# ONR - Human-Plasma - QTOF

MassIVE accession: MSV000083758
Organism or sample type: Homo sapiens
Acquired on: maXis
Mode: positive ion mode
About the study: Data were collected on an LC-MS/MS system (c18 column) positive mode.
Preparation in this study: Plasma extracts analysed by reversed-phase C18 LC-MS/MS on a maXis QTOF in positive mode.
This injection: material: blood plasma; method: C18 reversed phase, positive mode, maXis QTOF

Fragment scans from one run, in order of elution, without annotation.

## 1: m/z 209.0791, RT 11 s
intense: 84.960
moderate: 102.972 158.929
faint: 85.963 86.959 88.954 114.920 125.986 130.933 132.928 140.916 170.928 176.937 186.923 204.932

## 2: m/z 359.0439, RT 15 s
intense: 269.049 301.038 359.044
moderate: 132.003 146.019 199.991 204.025 226.007 255.034 257.049 270.053
faint: 112.896 126.974 134.018 138.054 160.034 162.048 175.046 178.008 189.061 191.039 205.028 228.022 241.016 243.034 271.063 283.027 287.059 302.041 315.054 323.026

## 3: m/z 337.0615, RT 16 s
intense: 132.004 204.025 279.057 337.062
moderate: 138.053 146.019 175.045 178.009 203.077 217.056 233.052 261.047
faint: 103.985 120.002 134.019 145.982 147.022 160.035 164.030 177.061 182.042 189.062 190.009 191.077 203.040 204.080 205.027 221.051 221.087 235.067 247.064 262.045 265.065 278.044 280.060 293.070

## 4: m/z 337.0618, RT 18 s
intense: 132.003 146.019 204.025 279.056 337.062
moderate: 138.052 169.036 175.045 178.009 203.076 217.054 221.049 233.050 247.067 261.046
faint: 120.004 133.011 134.019 160.034 182.042 187.043 189.061 203.042 205.029 206.982 221.087 231.056 234.052 235.067 243.003 261.013 271.051 280.058 289.060 293.067 317.057

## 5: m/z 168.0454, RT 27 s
intense: 103.055 120.081
moderate: 84.960 121.084
faint: 77.039 79.055 91.056 93.070 104.058 105.045 107.048

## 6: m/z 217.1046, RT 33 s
intense: 217.106
moderate: 95.060 173.036
faint: 84.963 92.900 94.066 176.117

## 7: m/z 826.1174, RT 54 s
intense: 622.028
moderate: 188.071 205.097 623.032
faint: 189.076 540.011

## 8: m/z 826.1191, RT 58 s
intense: 622.029
moderate: 188.070 205.096 623.031
faint: 189.074 624.034

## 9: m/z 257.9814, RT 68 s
intense: 84.044 84.959 86.097 130.050 142.051 154.125 198.111

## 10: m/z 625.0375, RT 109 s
intense: 622.028
moderate: 540.006 623.031
faint: 393.971 455.986 475.994 477.991 558.016

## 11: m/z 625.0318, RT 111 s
intense: 622.029
moderate: 540.006 623.032
faint: 393.970 475.994 477.990 558.016

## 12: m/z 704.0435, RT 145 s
intense: 644.011
moderate: 645.013
faint: 602.023 646.020

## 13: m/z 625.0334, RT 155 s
intense: 622.029
moderate: 540.006 623.032
faint: 393.971 455.987 475.995 477.988 558.017

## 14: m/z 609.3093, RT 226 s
intense: 609.309

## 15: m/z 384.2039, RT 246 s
intense: 205.130 384.203
moderate: 156.141 178.121 183.151 276.992
faint: 381.702

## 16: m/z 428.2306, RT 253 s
intense: 428.229
faint: 89.060 177.112 196.088 251.087 259.090 425.224

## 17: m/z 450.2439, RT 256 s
intense: 450.244
faint: 133.088 277.104 304.192 305.194 447.234 447.738

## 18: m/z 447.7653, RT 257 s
intense: 304.189 435.227

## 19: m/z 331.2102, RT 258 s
intense: 255.113 331.210
moderate: 227.119
faint: 123.086 136.075 160.075 169.088 188.073 191.081 199.124 201.134 210.092 211.089 212.104 213.102 223.086 225.071 226.082 227.081 228.078 238.084 240.090 241.094 242.100 256.115 268.095 283.107 285.123 301.116 329.196

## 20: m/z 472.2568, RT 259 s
intense: 472.258
faint: 89.060 133.087 142.938 144.077 177.113 251.079 262.123 290.214 308.226 469.244 469.747 470.250

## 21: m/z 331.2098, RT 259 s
intense: 241.097 283.107
moderate: 213.101 226.074 227.117 229.098 240.090 242.099 255.113 331.210
faint: 163.086 185.108 187.086 198.080 210.090 211.090 212.095 214.109 222.083 225.066 225.104 227.076 228.085 237.101 243.111 256.114 284.111 301.117 329.194

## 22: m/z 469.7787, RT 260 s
intense: 89.060 339.062 345.089 375.087

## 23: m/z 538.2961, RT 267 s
intense: 538.297
faint: 89.061 219.075 363.259 535.303

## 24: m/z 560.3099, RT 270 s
intense: 560.308
faint: 89.060 177.108 387.215 479.173 557.301 558.303

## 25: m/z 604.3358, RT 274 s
intense: 604.336
faint: 89.060 177.114 285.126 299.140 601.325 601.832

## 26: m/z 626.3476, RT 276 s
intense: 623.031
moderate: 624.036 626.348
faint: 416.974 456.990 478.991 541.009 542.010 559.020 622.032

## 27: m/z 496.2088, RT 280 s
intense: 243.114 255.111 285.124 303.134
moderate: 152.070 166.086 225.079 226.085 228.090 244.117 286.125 301.118 302.125 304.138
faint: 124.075 136.072 194.081 195.091 212.107 215.119 227.084 227.114 239.090 240.098 241.096 242.109 256.118 257.128 267.089 268.098 283.111 284.122 354.283 493.296

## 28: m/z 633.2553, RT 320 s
intense: 299.139
moderate: 300.141 429.165
faint: 285.125 289.110 301.126 327.134 351.139 352.144 369.148 411.155 425.182 427.160 430.167 633.249

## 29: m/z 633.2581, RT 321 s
intense: 299.138
moderate: 300.142 427.147
faint: 148.071 164.096 190.085 297.118 301.128 317.117 326.128 327.132 411.154 429.163 430.178

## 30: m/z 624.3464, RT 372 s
intense: 622.029
moderate: 255.211 540.006
faint: 256.215 273.221 393.972 449.254 455.988 475.994 477.989 558.017
